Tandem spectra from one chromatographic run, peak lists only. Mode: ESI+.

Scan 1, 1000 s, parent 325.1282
120.090 (Intensität 36) 133.993 (Intensität 17) 135.103 (Intensität 29) 143.086 (Intensität 47) 157.065 (Intensität 15) 158.874 (Intensität 25) 162.899 (Intensität 26) 164.998 (Intensität 49) 202.913 (Intensität 100) 220.920 (Intensität 42)

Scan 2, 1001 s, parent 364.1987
101.049 (Intensität 28) 107.051 (Intensität 24) 113.010 (Intensität 65) 138.999 (Intensität 100) 139.046 (Intensität 15) 160.915 (Intensität 39) 176.892 (Intensität 28) 202.932 (Intensität 43) 226.104 (Intensität 15) 271.849 (Intensität 18)

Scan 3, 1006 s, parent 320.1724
100.049 (Intensität 100) 120.092 (Intensität 7) 122.099 (Intensität 27) 125.061 (Intensität 45) 126.056 (Intensität 8) 136.933 (Intensität 27) 159.107 (Intensität 19) 184.902 (Intensität 22) 200.983 (Intensität 8) 202.914 (Intensität 50)

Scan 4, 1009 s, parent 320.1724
100.047 (Intensität 100) 128.063 (Intensität 17) 128.871 (Intensität 28) 174.961 (Intensität 49) 180.969 (Intensität 34) 202.908 (Intensität 22) 204.930 (Intensität 16) 226.083 (Intensität 15) 231.870 (Intensität 24) 244.904 (Intensität 15)

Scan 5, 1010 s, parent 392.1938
100.048 (Intensität 100) 105.005 (Intensität 6) 121.034 (Intensität 17) 129.065 (Intensität 17) 136.062 (Intensität 7) 136.939 (Intensität 7) 155.980 (Intensität 22) 161.041 (Intensität 17) 175.152 (Intensität 12) 271.789 (Intensität 11)

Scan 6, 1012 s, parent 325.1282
125.062 (Intensität 47) 148.963 (Intensität 31) 160.913 (Intensität 23) 174.975 (Intensität 35) 192.882 (Intensität 58) 202.908 (Intensität 36) 220.912 (Intensität 100) 222.925 (Intensität 11) 227.873 (Intensität 13) 232.872 (Intensität 41)

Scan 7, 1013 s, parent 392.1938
100.047 (Intensität 100) 117.011 (Intensität 73) 117.064 (Intensität 45) 149.840 (Intensität 20) 167.087 (Intensität 23) 171.080 (Intensität 29) 216.889 (Intensität 59) 220.914 (Intensität 17) 274.832 (Intensität 33) 284.786 (Intensität 22)

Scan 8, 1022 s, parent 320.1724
100.050 (Intensität 100) 111.042 (Intensität 24) 125.059 (Intensität 36) 130.952 (Intensität 34) 133.874 (Intensität 56) 157.920 (Intensität 30) 168.901 (Intensität 52) 189.978 (Intensität 35) 202.900 (Intensität 29) 270.152 (Intensität 25)

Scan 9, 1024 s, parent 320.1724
100.014 (Intensität 7) 100.047 (Intensität 100) 117.071 (Intensität 50) 136.925 (Intensität 15) 159.037 (Intensität 32) 160.958 (Intensität 9) 184.889 (Intensität 11) 201.258 (Intensität 30) 215.863 (Intensität 22) 232.878 (Intensität 8)

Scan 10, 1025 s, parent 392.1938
100.049 (Intensität 100) 101.048 (Intensität 20) 118.938 (Intensität 21) 129.067 (Intensität 10) 151.038 (Intensität 45) 186.029 (Intensität 12) 191.090 (Intensität 6) 194.877 (Intensität 20) 217.159 (Intensität 6) 274.837 (Intensität 5)

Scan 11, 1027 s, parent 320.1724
100.047 (Intensität 21) 101.056 (Intensität 38) 125.060 (Intensität 12) 125.113 (Intensität 6) 128.056 (Intensität 7) 140.958 (Intensität 100) 198.936 (Intensität 38) 202.912 (Intensität 31) 202.965 (Intensität 9) 265.325 (Intensität 6)

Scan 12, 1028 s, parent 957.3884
483.180 (Intensität 100) 484.180 (Intensität 35) 485.182 (Intensität 4) 497.195 (Intensität 85) 498.203 (Intensität 21) 499.188 (Intensität 8)

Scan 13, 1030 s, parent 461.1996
254.083 (Intensität 12) 255.124 (Intensität 9) 282.113 (Intensität 8) 283.121 (Intensität 100) 284.126 (Intensität 25) 285.133 (Intensität 6) 299.115 (Intensität 14) 311.153 (Intensität 18) 312.160 (Intensität 14) 331.087 (Intensität 4)

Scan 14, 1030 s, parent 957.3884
483.183 (Intensität 100) 484.184 (Intensität 25) 485.187 (Intensität 7) 497.195 (Intensität 72) 498.202 (Intensität 23) 499.164 (Intensität 5)

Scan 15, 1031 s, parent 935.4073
461.200 (Intensität 61) 462.204 (Intensität 19) 463.194 (Intensität 5) 475.215 (Intensität 100) 476.219 (Intensität 31) 477.216 (Intensität 11)

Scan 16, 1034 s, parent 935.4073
100.100 (Intensität 6) 461.198 (Intensität 60) 462.201 (Intensität 17) 463.197 (Intensität 5) 475.215 (Intensität 100) 476.217 (Intensität 27) 477.214 (Intensität 7)

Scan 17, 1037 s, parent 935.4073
461.199 (Intensität 60) 462.203 (Intensität 18) 463.200 (Intensität 4) 475.216 (Intensität 100) 476.218 (Intensität 29) 477.215 (Intensität 11)

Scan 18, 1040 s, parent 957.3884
483.180 (Intensität 100) 484.183 (Intensität 28) 485.180 (Intensität 7) 497.196 (Intensität 78) 498.201 (Intensität 24) 499.195 (Intensität 9)

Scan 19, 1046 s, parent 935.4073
461.199 (Intensität 59) 462.202 (Intensität 16) 475.214 (Intensität 100) 476.217 (Intensität 25) 477.220 (Intensität 9)

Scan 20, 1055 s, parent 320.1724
100.050 (Intensität 100) 153.058 (Intensität 24) 153.093 (Intensität 5) 154.176 (Intensität 7) 160.054 (Intensität 7) 160.914 (Intensität 60) 161.095 (Intensität 21) 175.999 (Intensität 70) 214.855 (Intensität 31) 269.118 (Intensität 14)

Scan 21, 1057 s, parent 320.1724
100.046 (Intensität 88) 102.051 (Intensität 21) 125.056 (Intensität 16) 127.863 (Intensität 26) 140.908 (Intensität 19) 165.051 (Intensität 27) 168.908 (Intensität 14) 198.927 (Intensität 17) 202.910 (Intensität 100) 215.085 (Intensität 19)

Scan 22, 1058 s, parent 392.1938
100.047 (Intensität 100) 130.061 (Intensität 15) 157.872 (Intensität 15) 157.904 (Intensität 5) 200.075 (Intensität 6) 206.867 (Intensität 23) 206.915 (Intensität 5) 222.900 (Intensität 9) 304.824 (Intensität 6) 390.351 (Intensität 4)

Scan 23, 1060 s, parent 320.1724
100.046 (Intensität 100) 100.131 (Intensität 6) 101.060 (Intensität 11) 110.056 (Intensität 16) 124.960 (Intensität 24) 138.959 (Intensität 5) 142.942 (Intensität 9) 149.037 (Intensität 8) 165.075 (Intensität 11) 202.907 (Intensität 26)

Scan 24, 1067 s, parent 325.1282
114.951 (Intensität 24) 122.953 (Intensität 10) 140.960 (Intensität 22) 172.862 (Intensität 100) 181.873 (Intensität 32) 202.904 (Intensität 15) 202.957 (Intensität 8) 210.885 (Intensität 29) 220.914 (Intensität 26) 256.994 (Intensität 22)

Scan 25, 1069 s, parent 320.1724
100.050 (Intensität 100) 101.070 (Intensität 27) 113.057 (Intensität 33) 115.050 (Intensität 38) 125.062 (Intensität 32) 129.880 (Intensität 27) 180.097 (Intensität 30) 186.915 (Intensität 22) 220.928 (Intensität 21) 244.872 (Intensität 36)

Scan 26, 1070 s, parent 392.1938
100.049 (Intensität 100) 100.090 (Intensität 12) 107.079 (Intensität 22) 129.103 (Intensität 21) 137.099 (Intensität 9) 152.907 (Intensität 15) 165.912 (Intensität 40) 184.985 (Intensität 12) 214.883 (Intensität 29) 241.040 (Intensität 16)

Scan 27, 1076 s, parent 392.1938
100.048 (Intensität 100) 136.937 (Intensität 64) 138.094 (Intensität 17) 145.019 (Intensität 18) 146.062 (Intensität 33) 157.952 (Intensität 30) 184.897 (Intensität 15) 242.871 (Intensität 31) 280.901 (Intensität 35) 303.780 (Intensität 60)

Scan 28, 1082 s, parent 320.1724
100.051 (Intensität 100) 125.056 (Intensität 30) 126.057 (Intensität 9) 169.874 (Intensität 6) 176.073 (Intensität 12) 196.831 (Intensität 6) 202.923 (Intensität 19) 236.018 (Intensität 6) 292.807 (Intensität 30) 292.861 (Intensität 7)

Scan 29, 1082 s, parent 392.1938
100.046 (Intensität 100) 128.926 (Intensität 6) 133.088 (Intensität 35) 150.057 (Intensität 9) 216.039 (Intensität 20) 233.112 (Intensität 14) 245.099 (Intensität 10) 287.806 (Intensität 10) 295.235 (Intensität 22) 335.150 (Intensität 13)

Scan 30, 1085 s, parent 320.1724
100.048 (Intensität 100) 101.061 (Intensität 25) 101.092 (Intensität 9) 131.021 (Intensität 17) 144.965 (Intensität 9) 162.900 (Intensität 12) 185.065 (Intensität 10) 186.994 (Intensität 10) 202.913 (Intensität 11) 213.088 (Intensität 7)

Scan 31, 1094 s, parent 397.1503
135.964 (Intensität 47) 136.008 (Intensität 29) 138.000 (Intensität 60) 183.123 (Intensität 38) 206.046 (Intensität 22) 214.855 (Intensität 39) 218.927 (Intensität 29) 237.233 (Intensität 19) 282.876 (Intensität 24) 294.845 (Intensität 100)

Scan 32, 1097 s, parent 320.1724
100.044 (Intensität 23) 158.921 (Intensität 49) 182.083 (Intensität 6) 182.106 (Intensität 7) 200.932 (Intensität 34) 202.904 (Intensität 100) 213.021 (Intensität 9) 215.215 (Intensität 8) 231.057 (Intensität 20) 275.093 (Intensität 12)

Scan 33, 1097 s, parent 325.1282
113.024 (Intensität 35) 150.958 (Intensität 12) 159.120 (Intensität 21) 159.901 (Intensität 13) 166.962 (Intensität 32) 174.859 (Intensität 8) 187.872 (Intensität 11) 202.908 (Intensität 100) 220.865 (Intensität 16) 313.016 (Intensität 9)

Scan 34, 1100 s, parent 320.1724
100.047 (Intensität 100) 120.114 (Intensität 21) 126.066 (Intensität 12) 126.092 (Intensität 19) 135.000 (Intensität 50) 158.923 (Intensität 30) 171.068 (Intensität 56) 215.023 (Intensität 23) 224.876 (Intensität 40) 244.869 (Intensität 37)

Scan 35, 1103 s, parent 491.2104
100.094 (Intensität 13) 283.120 (Intensität 33) 284.126 (Intensität 20) 297.136 (Intensität 8) 311.151 (Intensität 26) 312.156 (Intensität 100) 313.161 (Intensität 26) 377.126 (Intensität 23) 404.142 (Intensität 47) 405.144 (Intensität 13)

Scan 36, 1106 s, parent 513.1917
123.056 (Intensität 10) 319.121 (Intensität 46) 320.118 (Intensität 15) 334.140 (Intensität 100) 335.151 (Intensität 38) 348.152 (Intensität 12) 349.144 (Intensität 23) 400.121 (Intensität 12) 428.120 (Intensität 10) 442.146 (Intensität 8)

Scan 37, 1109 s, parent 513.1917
260.956 (Intensität 12) 304.096 (Intensität 10) 319.118 (Intensität 78) 320.119 (Intensität 25) 333.133 (Intensität 13) 334.140 (Intensität 100) 335.146 (Intensität 41) 336.148 (Intensität 9) 354.067 (Intensität 11) 360.127 (Intensität 10)

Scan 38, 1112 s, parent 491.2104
100.096 (Intensität 16) 283.121 (Intensität 47) 284.126 (Intensität 17) 297.137 (Intensität 8) 311.153 (Intensität 35) 312.159 (Intensität 100) 313.163 (Intensität 22) 377.130 (Intensität 19) 404.141 (Intensität 43) 405.143 (Intensität 15)

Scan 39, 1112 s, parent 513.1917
123.053 (Intensität 9) 319.117 (Intensität 62) 334.144 (Intensität 100) 335.144 (Intensität 47) 336.148 (Intensität 10) 348.165 (Intensität 9) 353.069 (Intensität 7) 382.106 (Intensität 6) 392.169 (Intensität 14) 417.195 (Intensität 9)

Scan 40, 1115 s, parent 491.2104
100.096 (Intensität 19) 283.121 (Intensität 45) 284.126 (Intensität 16) 297.136 (Intensität 11) 311.153 (Intensität 34) 312.159 (Intensität 100) 313.163 (Intensität 22) 377.129 (Intensität 20) 404.141 (Intensität 53) 405.145 (Intensität 15)

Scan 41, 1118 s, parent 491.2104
100.096 (Intensität 18) 283.120 (Intensität 42) 284.126 (Intensität 17) 297.136 (Intensität 9) 311.152 (Intensität 36) 312.160 (Intensität 100) 313.163 (Intensität 20) 377.130 (Intensität 18) 404.140 (Intensität 46) 405.145 (Intensität 11)

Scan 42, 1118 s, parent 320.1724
100.045 (Intensität 100) 118.082 (Intensität 21) 120.948 (Intensität 14) 128.951 (Intensität 12) 144.934 (Intensität 11) 168.898 (Intensität 13) 188.898 (Intensität 25) 231.011 (Intensität 11) 301.056 (Intensität 10) 308.006 (Intensität 22)

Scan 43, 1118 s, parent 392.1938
100.048 (Intensität 100) 101.045 (Intensität 45) 119.077 (Intensität 20) 151.035 (Intensität 27) 179.045 (Intensität 21) 228.880 (Intensität 21) 246.879 (Intensität 17) 260.899 (Intensität 34) 284.137 (Intensität 19) 344.856 (Intensität 19)

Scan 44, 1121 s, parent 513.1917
319.118 (Intensität 50) 320.121 (Intensität 16) 334.142 (Intensität 100) 335.145 (Intensität 55) 336.148 (Intensität 8) 348.159 (Intensität 9) 383.116 (Intensität 6) 392.175 (Intensität 9) 426.119 (Intensität 9) 498.151 (Intensität 7)

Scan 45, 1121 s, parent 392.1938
100.049 (Intensität 100) 111.043 (Intensität 31) 117.073 (Intensität 13) 123.104 (Intensität 29) 152.064 (Intensität 75) 156.901 (Intensität 19) 173.070 (Intensität 21) 204.032 (Intensität 40) 208.102 (Intensität 24) 225.156 (Intensität 24)

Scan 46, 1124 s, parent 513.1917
123.055 (Intensität 10) 319.122 (Intensität 41) 320.121 (Intensität 9) 333.136 (Intensität 10) 334.142 (Intensität 100) 335.147 (Intensität 35) 336.158 (Intensität 4) 348.154 (Intensität 16) 392.164 (Intensität 14) 399.117 (Intensität 4)

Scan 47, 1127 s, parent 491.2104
100.097 (Intensität 20) 283.121 (Intensität 47) 284.127 (Intensität 19) 297.135 (Intensität 10) 311.153 (Intensität 36) 312.159 (Intensität 100) 313.162 (Intensität 27) 377.130 (Intensität 20) 404.141 (Intensität 50) 405.144 (Intensität 13)

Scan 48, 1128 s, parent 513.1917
123.056 (Intensität 5) 319.120 (Intensität 40) 320.120 (Intensität 8) 334.142 (Intensität 100) 335.145 (Intensität 35) 348.151 (Intensität 8) 383.121 (Intensität 5) 392.171 (Intensität 18) 393.173 (Intensität 6) 399.111 (Intensität 8)

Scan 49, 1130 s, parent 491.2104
100.095 (Intensität 18) 283.121 (Intensität 43) 284.126 (Intensität 17) 297.137 (Intensität 9) 311.153 (Intensität 33) 312.160 (Intensität 100) 313.163 (Intensität 23) 377.130 (Intensität 19) 404.142 (Intensität 49) 405.144 (Intensität 13)

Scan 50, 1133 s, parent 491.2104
100.096 (Intensität 22) 283.121 (Intensität 45) 284.126 (Intensität 19) 297.137 (Intensität 9) 311.152 (Intensität 38) 312.160 (Intensität 100) 313.162 (Intensität 23) 377.129 (Intensität 20) 404.141 (Intensität 50) 405.144 (Intensität 13)

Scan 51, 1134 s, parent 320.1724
100.047 (Intensität 100) 109.034 (Intensität 20) 186.898 (Intensität 26) 192.894 (Intensität 25) 198.928 (Intensität 26) 198.971 (Intensität 11) 202.910 (Intensität 99) 202.964 (Intensität 12) 220.930 (Intensität 16) 286.792 (Intensität 11)

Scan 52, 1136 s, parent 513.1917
123.053 (Intensität 6) 137.060 (Intensität 5) 319.118 (Intensität 42) 333.132 (Intensität 7) 334.142 (Intensität 100) 335.149 (Intensität 35) 336.149 (Intensität 7) 348.157 (Intensität 10) 392.165 (Intensität 16) 393.174 (Intensität 10)

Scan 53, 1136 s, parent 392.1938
100.051 (Intensität 23) 100.091 (Intensität 18) 100.954 (Intensität 16) 101.047 (Intensität 100) 119.087 (Intensität 27) 136.064 (Intensität 77) 148.060 (Intensität 31) 220.920 (Intensität 24) 232.859 (Intensität 29) 303.042 (Intensität 19)

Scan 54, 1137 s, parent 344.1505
105.050 (Intensität 57) 134.044 (Intensität 63) 136.050 (Intensität 74) 166.101 (Intensität 100) 185.052 (Intensität 41) 189.076 (Intensität 56) 202.081 (Intensität 56) 226.080 (Intensität 41) 259.120 (Intensität 49) 299.117 (Intensität 60)

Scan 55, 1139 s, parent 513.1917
136.079 (Intensität 7) 319.118 (Intensität 36) 334.140 (Intensität 100) 335.149 (Intensität 40) 348.166 (Intensität 11) 349.161 (Intensität 10) 392.169 (Intensität 13) 426.117 (Intensität 9) 498.173 (Intensität 7) 513.191 (Intensität 8)

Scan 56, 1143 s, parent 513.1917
133.067 (Intensität 6) 283.111 (Intensität 6) 319.117 (Intensität 78) 320.118 (Intensität 11) 334.139 (Intensität 100) 335.144 (Intensität 48) 348.153 (Intensität 6) 353.243 (Intensität 8) 392.170 (Intensität 21) 399.110 (Intensität 12)

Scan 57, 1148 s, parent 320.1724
100.047 (Intensität 100) 101.051 (Intensität 29) 105.063 (Intensität 9) 129.064 (Intensität 15) 131.048 (Intensität 14) 132.873 (Intensität 18) 144.913 (Intensität 12) 189.908 (Intensität 25) 220.915 (Intensität 47) 238.888 (Intensität 14)

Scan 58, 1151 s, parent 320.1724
100.049 (Intensität 72) 110.973 (Intensität 42) 125.067 (Intensität 30) 125.941 (Intensität 19) 145.008 (Intensität 16) 165.103 (Intensität 5) 180.934 (Intensität 7) 202.907 (Intensität 100) 292.214 (Intensität 5) 301.843 (Intensität 6)

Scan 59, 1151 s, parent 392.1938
100.047 (Intensität 100) 105.071 (Intensität 10) 109.055 (Intensität 9) 119.034 (Intensität 23) 129.072 (Intensität 18) 136.061 (Intensität 12) 182.112 (Intensität 10) 195.077 (Intensität 8) 258.865 (Intensität 38) 307.847 (Intensität 7)

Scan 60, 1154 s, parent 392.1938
100.044 (Intensität 100) 101.046 (Intensität 25) 101.073 (Intensität 16) 128.063 (Intensität 14) 227.142 (Intensität 23) 234.019 (Intensität 14) 243.916 (Intensität 34) 243.956 (Intensität 15) 265.059 (Intensität 27) 274.842 (Intensität 15)

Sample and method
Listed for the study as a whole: mouse, rat, dog, Homo sapiens
Instrument: 6530 QTOF
Time: 4 hours
Material: liver microsomes
Project: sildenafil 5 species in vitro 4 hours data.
